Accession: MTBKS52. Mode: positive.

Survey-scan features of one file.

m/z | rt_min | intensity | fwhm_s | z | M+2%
241.891 | 0.07 | 1.1e1 | 4 | - | -
130.971 | 0.09 | 4.7e1 | 38 | 1 | -
186.965 | 0.10 | 2.6e1 | 4 | - | -
117.942 | 0.11 | 1.7e1 | 3 | - | -
115.967 | 0.11 | 1.2e1 | 6 | - | -
128.956 | 0.14 | 4.4e1 | 33 | - | -
258.888 | 0.14 | 1.2e1 | 4 | - | -
117.938 | 0.15 | 2.4e1 | 12 | - | -
142.965 | 0.15 | 2.0e1 | 4 | - | -
156.974 | 0.15 | 1.1e1 | 8 | - | -
145.938 | 0.16 | 2.7e1 | 7 | - | -
186.962 | 0.16 | 2.6e1 | 5 | - | -
118.948 | 0.16 | 9.1e0 | 8 | - | -
118.941 | 0.18 | 9.1e0 | 3 | - | -
241.894 | 0.19 | 9.1e0 | 5 | - | -
139.027 | 0.19 | 9.1e0 | 7 | - | -
143.963 | 0.19 | 1.9e1 | 2 | - | -
135.950 | 0.19 | 1.2e1 | 12 | - | -
281.055 | 0.21 | 9.1e0 | 4 | - | -
158.010 | 0.24 | 1.7e1 | 4 | - | -
159.970 | 0.27 | 1.4e1 | 5 | - | -
112.965 | 0.29 | 1.6e1 | 5 | - | -
149.960 | 0.29 | 8.1e0 | 3 | - | -
107.957 | 0.30 | 9.1e0 | 11 | - | -
117.942 | 0.31 | 2.3e1 | 4 | - | -
135.953 | 0.33 | 1.0e1 | 5 | - | -
114.979 | 0.34 | 9.3e0 | 4 | - | -
186.963 | 0.35 | 2.5e1 | 5 | - | -
143.965 | 0.35 | 2.3e1 | 6 | - | -
112.960 | 0.35 | 1.0e1 | 8 | - | -
145.936 | 0.37 | 2.6e1 | 12 | - | -
118.944 | 0.38 | 1.6e1 | 3 | - | -
158.007 | 0.38 | 1.3e1 | 4 | - | -
142.961 | 0.39 | 1.2e1 | 4 | - | -
117.940 | 0.41 | 2.6e1 | 17 | - | -
186.959 | 0.41 | 2.5e1 | 3 | - | -
118.948 | 0.42 | 1.4e1 | 9 | - | -
135.951 | 0.45 | 1.5e1 | 14 | - | -
143.963 | 0.46 | 1.8e1 | 8 | - | -
114.974 | 0.51 | 1.6e1 | 10 | - | -
156.970 | 0.52 | 9.1e0 | 5 | - | -
142.966 | 0.52 | 1.3e1 | 8 | - | -
113.968 | 0.58 | 4.5e1 | 14 | - | -
145.935 | 0.58 | 3.0e1 | 8 | - | -
135.949 | 0.62 | 1.5e1 | 4 | - | -
195.917 | 0.62 | 9.5e0 | 5 | - | -
128.953 | 0.63 | 3.4e1 | 6 | - | -
143.966 | 0.63 | 2.1e1 | 6 | - | -
107.954 | 0.63 | 9.1e0 | 5 | - | -
146.168 | 0.68 | 2.8e1 | 6 | - | -
233.925 | 0.69 | 1.4e1 | 4 | - | -
152.042 | 0.70 | 2.9e1 | 3 | - | -
612.902 | 0.70 | 2.9e1 | 3 | - | -
611.901 | 0.70 | 2.3e1 | 3 | - | -
756.839 | 0.70 | 2.2e1 | 3 | - | -
584.893 | 0.70 | 2.1e1 | 3 | - | -
497.911 | 0.70 | 2.1e1 | 3 | - | -
451.916 | 0.70 | 1.6e1 | 4 | - | -
107.965 | 0.70 | 9.1e0 | 3 | - | -
133.003 | 0.71 | 3.2e1 | 4 | - | -
123.045 | 0.71 | 3.1e1 | 5 | - | -
301.902 | 0.71 | 3.0e1 | 4 | - | -
701.813 | 0.71 | 2.8e1 | 4 | - | -
116.991 | 0.71 | 2.6e1 | 4 | - | -
130.024 | 0.71 | 2.3e1 | 4 | - | -
610.885 | 0.71 | 2.3e1 | 4 | - | -
302.899 | 0.71 | 1.3e1 | 4 | - | -
215.921 | 0.72 | 4.1e1 | 3 | - | -
105.006 | 0.72 | 3.1e1 | 3 | - | -
243.008 | 0.72 | 2.1e1 | 2 | - | -
1184.484 | 0.78 | 4.2e1 | 3 | - | -
1125.484 | 0.79 | 4.6e1 | 3 | - | -
1008.509 | 0.79 | 4.6e1 | 2 | - | -
1165.462 | 0.79 | 4.4e1 | 3 | 1 | -
1456.314 | 0.79 | 4.1e1 | 2 | - | -
1161.454 | 0.79 | 3.8e1 | 2 | - | -
866.597 | 0.79 | 3.5e1 | 4 | - | -
1272.412 | 0.79 | 3.3e1 | 3 | - | -
1706.232 | 0.79 | 3.3e1 | 2 | - | -
456.893 | 0.85 | 1.3e1 | 2 | - | -
203.059 | 0.86 | 2.7e1 | 5 | - | -
252.979 | 0.86 | 2.5e1 | 3 | - | -
118.088 | 0.87 | 4.2e1 | 3 | - | -
202.955 | 0.87 | 1.5e1 | 3 | - | -
366.894 | 0.88 | 1.2e1 | 3 | - | -
159.055 | 0.89 | 4.6e1 | 2 | - | -
116.047 | 0.89 | 3.5e1 | 2 | - | -
114.974 | 0.89 | 1.0e1 | 4 | - | -
129.059 | 0.92 | 4.7e1 | 3 | - | -
111.047 | 0.92 | 4.7e1 | 3 | - | -
264.029 | 0.92 | 2.9e1 | 5 | - | -
247.050 | 0.93 | 4.7e1 | 8 | - | -
161.096 | 0.93 | 3.2e1 | 3 | - | -
1543.418 | 0.93 | 2.6e1 | 2 | - | -
900.217 | 0.94 | 4.9e1 | 2 | - | -
1027.372 | 0.94 | 4.4e1 | 2 | - | -
1227.395 | 0.94 | 3.5e1 | 3 | - | -
265.024 | 0.94 | 2.6e1 | 4 | - | -
954.728 | 0.94 | 2.1e1 | 3 | - | -
109.032 | 0.95 | 4.8e1 | 3 | - | -
